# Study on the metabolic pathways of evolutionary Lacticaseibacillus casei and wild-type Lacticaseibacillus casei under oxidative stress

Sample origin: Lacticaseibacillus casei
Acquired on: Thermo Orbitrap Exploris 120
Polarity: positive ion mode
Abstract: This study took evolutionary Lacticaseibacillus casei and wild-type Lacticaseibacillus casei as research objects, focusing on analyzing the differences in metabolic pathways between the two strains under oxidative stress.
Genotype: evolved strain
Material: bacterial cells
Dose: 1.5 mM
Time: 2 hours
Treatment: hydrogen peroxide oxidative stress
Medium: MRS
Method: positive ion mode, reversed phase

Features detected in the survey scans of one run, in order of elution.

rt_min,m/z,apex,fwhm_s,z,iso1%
0.93,264.1076,2.7e6,3,1,17
0.93,375.1510,2.0e6,2,-,-
0.94,130.0862,1.3e7,2,1,6
0.94,305.1344,3.3e6,2,-,-
0.94,274.1871,2.3e6,2,-,-
0.94,442.1221,1.9e6,1,-,-
0.94,173.0920,1.4e7,2,1,10
0.94,233.1131,6.1e6,2,-,-
0.94,310.1131,5.4e6,1,-,-
0.94,130.0974,3.8e6,2,-,-
0.94,203.1025,3.0e6,2,-,-
0.94,363.1509,2.8e6,3,-,-
0.94,217.1290,2.3e6,2,-,-
0.94,146.0923,2.3e6,2,-,-
0.94,349.0540,2.1e6,2,-,-
0.94,248.1240,1.7e6,3,-,-
0.95,129.0658,1.3e7,2,-,-
0.95,307.0326,1.1e7,2,-,-
0.95,286.1507,1.1e7,2,1,13
0.95,147.0288,9.8e6,2,-,-
0.95,420.1723,7.7e6,2,1,15
0.95,213.0158,5.9e6,2,-,-
0.95,272.6395,5.4e6,2,2,28
0.95,228.1454,5.4e6,2,-,-
0.95,522.1865,5.3e6,2,1,25
0.95,208.0637,4.2e6,2,-,-
0.95,332.0754,3.9e6,1,-,-
0.95,321.0929,3.9e6,1,-,-
0.95,144.0655,3.9e6,2,-,-
0.95,157.0131,3.9e6,2,-,-
0.95,373.1713,3.3e6,2,1,35
0.95,462.1830,3.2e6,2,-,-
0.95,169.0607,3.1e6,2,-,-
0.95,319.1609,2.9e6,2,-,-
0.95,432.1725,2.7e6,2,-,-
0.95,162.0760,2.7e6,2,-,-
0.95,688.1010,2.7e6,1,-,-
0.95,515.1383,2.6e6,2,-,-
0.95,436.7147,2.5e6,2,2,57
0.95,166.1205,2.3e6,2,-,-
